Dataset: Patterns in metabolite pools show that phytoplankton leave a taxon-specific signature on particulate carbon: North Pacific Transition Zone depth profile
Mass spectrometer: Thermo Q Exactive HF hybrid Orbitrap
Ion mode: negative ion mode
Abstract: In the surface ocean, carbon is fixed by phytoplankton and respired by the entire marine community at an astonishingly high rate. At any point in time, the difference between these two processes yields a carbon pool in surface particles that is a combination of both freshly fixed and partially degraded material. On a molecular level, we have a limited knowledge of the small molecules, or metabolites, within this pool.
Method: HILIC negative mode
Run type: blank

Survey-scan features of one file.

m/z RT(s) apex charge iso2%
107.035 594 5.8e5 - -
92.927 596 1.1e6 - -
155.001 597 4.6e6 - -
80.916 603 9.2e5 - -
280.060 604 8.2e5 1 39
244.083 605 2.0e7 1 1
61.987 606 1.1e6 - -
150.055 606 8.4e5 1 -
106.040 611 2.2e6 - -
197.808 614 4.2e7 - -
195.811 614 3.5e7 - -
160.841 614 2.6e7 - -
162.838 614 2.4e7 - -
199.805 614 2.1e7 - -
61.987 614 1.2e6 - -
289.070 619 8.0e5 1 30
160.842 630 6.0e6 - -
162.839 630 5.7e6 - -
197.808 630 4.2e6 - -
195.811 630 3.3e6 - -
167.021 637 6.0e5 1 -
327.120 638 7.6e5 1 -
135.029 643 9.2e5 1 -
245.043 643 6.2e5 1 -
303.980 648 7.1e5 - -
328.485 648 6.1e5 - -
246.983 648 5.0e5 - -
464.987 648 4.8e5 1 43
330.482 649 6.9e5 - -
70.945 650 1.3e7 - -
72.942 651 1.0e7 - -
140.975 651 3.4e6 - -
195.976 651 3.4e6 - -
142.972 651 3.3e6 - -
87.972 651 2.6e6 - -
193.979 651 2.6e6 - -
89.969 651 1.7e6 - -
123.948 651 8.4e5 - -
125.945 651 8.0e5 - -
301.983 651 7.7e5 - -
329.483 651 7.7e5 - -
355.985 651 5.5e5 - -
354.987 651 5.5e5 - -
250.977 651 5.3e5 - -
106.922 651 5.2e5 - -
108.919 651 5.0e5 - -
74.939 652 2.2e6 - -
197.973 652 1.7e6 - -
144.969 652 1.1e6 - -
462.990 652 6.8e5 - -
356.984 652 6.7e5 - -
248.980 652 6.3e5 - -
243.099 655 2.1e6 1 -
92.927 655 1.9e6 - -
94.924 655 1.4e6 - -
163.043 655 1.1e6 - -
112.985 655 8.6e5 - -
146.866 655 7.8e5 - -
144.869 655 7.4e5 - -
345.131 655 6.4e5 - -
248.054 655 5.1e5 - -
96.969 656 5.8e7 1 38
132.867 656 3.5e6 - -
134.864 656 2.7e6 - -
208.934 656 2.3e6 - -
80.916 656 1.8e6 - -
215.033 656 1.6e6 1 32
78.918 656 1.3e6 - -
210.932 656 1.1e6 - -
135.029 656 9.3e5 - -
130.956 656 8.4e5 - -
174.077 656 6.5e5 - -
61.987 657 1.7e6 - -
136.862 657 9.9e5 - -
94.980 658 3.2e6 - -
60.983 659 7.5e5 - -
106.040 661 1.2e6 - -
112.985 661 7.2e5 - -
123.901 662 1.7e6 - -
60.983 662 7.4e5 - -
155.059 663 1.1e6 1 -
255.233 664 5.6e5 1 -
61.001 666 9.2e5 - -
124.006 669 2.5e6 - -
106.040 669 1.4e6 - -
60.983 670 8.4e5 - -
128.032 671 5.6e5 - -
61.017 673 5.6e5 - -
123.901 675 1.8e6 - -
94.980 676 1.6e6 - -
167.836 677 6.3e5 - -
169.833 678 7.6e5 - -
60.870 679 6.1e5 - -
166.054 680 2.1e6 - -
60.983 681 9.4e5 - -
60.008 689 1.7e6 - -
61.001 689 9.6e5 - -
107.035 691 5.2e5 - -
123.901 693 1.9e6 - -
145.061 693 1.3e6 - -
